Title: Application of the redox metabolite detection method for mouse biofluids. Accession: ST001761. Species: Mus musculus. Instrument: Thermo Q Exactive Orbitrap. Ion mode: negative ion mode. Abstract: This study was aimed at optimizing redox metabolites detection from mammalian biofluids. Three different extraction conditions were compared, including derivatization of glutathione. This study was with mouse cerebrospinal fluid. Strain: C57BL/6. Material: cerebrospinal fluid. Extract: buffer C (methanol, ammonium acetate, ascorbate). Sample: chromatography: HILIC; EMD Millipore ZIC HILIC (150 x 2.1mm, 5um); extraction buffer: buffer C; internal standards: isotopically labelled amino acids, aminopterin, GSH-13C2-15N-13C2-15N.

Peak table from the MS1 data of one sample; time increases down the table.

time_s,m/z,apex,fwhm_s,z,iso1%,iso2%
1090,157.051,2.1e4,27,-,-,-
1090,208.954,2.0e4,12,-,-,-
1090,173.009,2.0e4,15,-,-,-
1091,152.989,2.0e4,17,-,-,-
1091,108.046,2.0e4,12,-,-,-
1091,364.991,2.0e4,6,-,-,-
1091,173.958,2.0e4,23,-,-,-
1093,118.009,3.3e4,72,-,-,-
1093,160.910,2.9e4,9,-,-,-
1093,194.906,2.7e4,47,-,-,-
1093,153.031,2.0e4,14,-,-,-
1094,154.960,1.4e5,142,-,-,-
1094,134.047,2.3e4,9,-,-,-
1094,194.940,2.3e4,18,-,-,-
1094,220.936,2.2e4,12,-,-,-
1094,142.981,2.1e4,66,-,-,-
1096,332.897,3.7e4,103,-,-,-
1096,221.182,3.0e4,6,-,-,-
1096,154.972,2.3e4,8,-,-,-
1096,212.075,2.3e4,54,-,-,-
1097,167.038,2.2e4,15,-,-,-
1097,113.036,2.2e4,29,-,-,-
1100,129.092,1.6e5,187,1,8,-
1100,153.092,2.1e4,27,-,-,-
1100,135.056,2.0e4,14,-,-,-
1100,149.061,2.0e4,41,-,-,-
1102,256.890,2.8e4,6,-,-,-
1102,328.888,2.1e4,8,-,-,-
1102,256.916,2.0e4,18,-,-,-
1103,153.031,2.0e4,6,-,-,-
1103,94.038,1.9e4,11,-,-,-
1105,122.968,1.4e5,27,-,-,-
1106,99.009,1.3e5,32,-,-,-
1106,169.087,4.9e4,12,-,-,-
1106,152.989,1.9e4,15,-,-,-
1109,111.045,2.9e4,110,-,-,-
1111,351.057,1.2e5,5,-,-,-
1111,332.062,6.3e4,3,-,-,-
1111,306.985,2.8e4,3,-,-,-
1112,276.901,3.9e4,33,-,-,-
1113,254.919,1.6e5,181,-,-,-
1114,332.063,3.6e4,3,-,-,-
1114,134.047,2.3e4,8,-,-,-
1114,173.009,2.0e4,24,-,-,-
1115,133.066,2.3e4,75,-,-,-
1115,211.134,2.3e4,8,-,-,-
1117,144.030,1.9e4,36,-,-,-
1118,76.970,1.6e5,103,-,-,-
1118,128.035,1.5e5,9,-,-,-
1120,172.970,1.7e5,189,-,-,-
1121,354.879,6.6e4,177,-,-,-
1121,194.952,1.0e5,154,-,-,-
1121,96.977,6.4e4,32,-,-,-
1121,376.861,6.2e4,129,-,-,-
1121,176.942,3.6e4,148,-,-,-
1121,134.046,1.9e4,6,-,-,-
1123,90.971,1.7e5,21,-,-,-
1123,125.097,2.3e4,26,-,-,-
1124,116.929,4.4e4,103,-,-,-
1126,265.148,4.8e4,5,-,-,-
1126,255.919,2.5e4,24,-,-,-
1126,198.990,2.4e4,17,-,-,-
1126,127.999,2.3e4,20,-,-,-
1127,394.965,8.7e4,6,-,-,-
1127,332.063,2.5e4,6,-,-,-
1127,128.997,2.2e4,30,-,-,-
1127,163.113,2.0e4,15,-,-,-
1130,294.912,7.1e4,62,-,-,-
1130,213.143,2.4e4,12,-,-,-
1130,96.009,2.3e4,17,-,-,-
1133,221.182,2.9e4,11,-,-,-
1135,134.047,2.7e4,11,-,-,-
1135,306.897,2.3e4,7,-,-,-
1135,163.077,2.0e4,33,-,-,-
1135,211.134,2.0e4,21,-,-,-
1135,169.098,1.9e4,8,-,-,-
1136,246.930,6.2e4,37,1,10,21
1136,153.031,2.0e4,38,-,-,-
1138,234.945,6.4e4,35,-,-,-
1138,316.894,5.0e4,41,-,-,-
1138,310.878,4.4e4,23,-,-,-
1138,352.870,2.3e4,6,-,-,-
1139,288.887,2.1e4,30,-,-,-
1139,176.028,1.2e5,8,1,18,-
1139,328.879,9.1e4,24,-,-,-
1139,416.842,4.5e4,14,-,-,-
1139,382.866,3.6e4,15,-,-,-
1139,482.825,2.3e4,12,-,-,-
1139,368.872,2.1e4,12,-,-,-
1139,343.871,2.0e4,5,-,-,-
1141,394.965,1.3e5,4,1,17,-
1141,355.879,4.2e4,12,2,29,-
1141,244.906,5.8e4,18,-,-,-
1141,350.870,3.7e4,20,-,-,-
1141,300.917,3.5e4,16,-,-,-
1141,418.866,2.5e4,11,-,-,-
1141,422.858,1.9e4,9,-,-,-
1142,500.815,4.3e4,11,-,-,-
1142,352.894,2.9e4,15,-,-,-
1142,522.806,2.6e4,10,-,-,-
